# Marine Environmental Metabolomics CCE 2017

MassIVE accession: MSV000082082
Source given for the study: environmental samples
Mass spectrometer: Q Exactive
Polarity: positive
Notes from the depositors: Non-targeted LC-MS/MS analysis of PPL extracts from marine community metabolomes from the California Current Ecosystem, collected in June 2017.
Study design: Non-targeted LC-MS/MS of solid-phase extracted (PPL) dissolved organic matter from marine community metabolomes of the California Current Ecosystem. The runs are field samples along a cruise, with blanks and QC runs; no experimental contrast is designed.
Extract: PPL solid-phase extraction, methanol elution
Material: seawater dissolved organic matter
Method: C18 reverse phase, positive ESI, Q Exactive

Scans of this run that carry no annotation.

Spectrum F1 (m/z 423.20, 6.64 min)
strong (>30%): 95.0493 107.0855 109.0650 119.0857 121.1013 123.0803 133.1013 157.1013 171.1169 201.0913 215.1074 257.1177 271.1329 281.1535 299.1639 313.1431 317.1394 327.1592 341.1755 345.1356 345.1704 359.1485 359.1859 363.1439 387.1823 391.1346 405.1537 405.1993

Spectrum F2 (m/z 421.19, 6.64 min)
strong (>30%): 403.1736 421.1850
medium (5-30%): 95.0856 107.0859 109.0650 119.0857 133.1013 147.0806 157.1010 159.0811 161.0963 171.1171 173.0961 215.1062 227.1072 241.1227 255.1388 269.1543 297.1483 311.1642 329.1758 339.1590 343.1539 357.1696 361.1658 375.1832 385.1635 389.1619

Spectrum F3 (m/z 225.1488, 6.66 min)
strong (>30%): 85.0286 107.0856 109.1013 121.1013 123.1170 125.0961 149.0960 167.1069 207.1381 225.1482
medium (5-30%): 81.0700 95.0856 99.0440 105.0701 119.0856 123.0806 133.1012 137.0963 139.1118 147.0806 147.1172 151.0753 155.1066 161.1328 165.0914 165.1275 183.1381 193.0864

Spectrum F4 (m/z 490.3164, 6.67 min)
strong (>30%): 110.0966 472.3068 490.3171
medium (5-30%): 93.0701 184.0739 416.3168
weak (<5%): 79.0546 81.0701 95.0490 95.0856 107.0855 109.0649 133.0653 145.1016 151.0759 454.2973

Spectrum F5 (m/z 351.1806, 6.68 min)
strong (>30%): 157.1017 171.1171 203.1064 217.1223 231.1393 245.1171 259.1324 269.1536 273.1485 287.1639 305.1750 315.1587 333.1326 333.1696 351.1799
medium (5-30%): 107.0857 119.0857 135.0806 145.1012 173.0961 185.1325 199.1120 213.1276 227.1425 231.1020 241.1591 287.1280 305.1381

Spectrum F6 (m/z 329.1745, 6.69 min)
strong (>30%): 269.1538 329.1736
medium (5-30%): 121.0649 149.0600 157.1014 159.1171 177.0549 185.0959 189.0908 199.1120 203.1068 227.1072 231.1018 243.1014 267.1127 273.1121 283.1674 293.0913 311.1631
weak (<5%): 81.0701 93.0702 107.0855 145.1010 163.0757 171.1169 173.0959 213.0925 285.1211

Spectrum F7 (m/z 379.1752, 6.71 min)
strong (>30%): 315.1586 333.1696 343.1547 361.1648 379.1744
medium (5-30%): 105.0699 109.0649 145.1007 157.1012 171.1175 173.0964 199.1116 213.1273 227.1068 227.1427 241.1230 245.1537 255.1381 259.1324 269.1536 273.1489 283.1327 287.1273 287.1599 297.1483 301.1437 319.1542 361.1261

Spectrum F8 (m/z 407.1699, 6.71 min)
strong (>30%): 407.1682
medium (5-30%): 95.0491 107.0858 109.0649 119.0855 121.1013 157.1020 159.1171 171.1169 241.1226 255.1384 269.1529 283.1327 283.1688 297.1483 301.1431 311.1280 315.1590 325.1802 329.1754 343.1545 343.1915 347.1503 361.1653 371.1901 375.1439 389.1522 389.2032

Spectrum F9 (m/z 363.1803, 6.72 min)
strong (>30%): 299.1642 345.1704 363.1803
medium (5-30%): 109.0649 119.0858 135.0805 145.1010 157.1013 159.1168 161.0965 169.1009 171.1175 173.0958 187.1124 211.1481 215.1072 229.1229 243.1389 257.1543 267.1381 271.1335 271.1692 281.1535 285.1486 303.1587 317.1747 327.1595 345.1321

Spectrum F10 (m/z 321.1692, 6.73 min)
strong (>30%): 303.1584 321.1687
medium (5-30%): 95.0857 119.0857 121.1011 133.1012 145.1013 150.0552 157.1015 159.1171 171.1170 173.0962 173.1326 187.1124 197.1333 201.0913 201.1273 215.1068 215.1436 229.1225 243.1383 257.1536 261.1493 275.1289 275.1643 285.1485 289.1534 303.1218

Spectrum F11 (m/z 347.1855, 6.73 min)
strong (>30%): 173.1326 201.1275 229.1222 241.1587 269.1534 283.1693 311.1640 329.1748 347.1849
medium (5-30%): 119.0857 149.0965 157.1012 159.1169 161.0962 171.1175 173.0965 183.1170 185.1327 187.1118 199.1122 217.1590 227.1071 241.1223 287.1283 287.1642 301.1431 301.1797 329.1390

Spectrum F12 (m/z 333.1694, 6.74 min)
strong (>30%): 269.1534 287.1642 315.1591 333.1689
medium (5-30%): 95.0856 105.0700 107.0856 121.1013 145.1014 157.1015 159.1168 171.1170 173.0961 185.0958 185.1328 187.1113 199.1134 199.1483 209.1331 213.0913 227.1438 241.1211 241.1584 255.1372 273.1481 287.1284 297.1485 315.1213
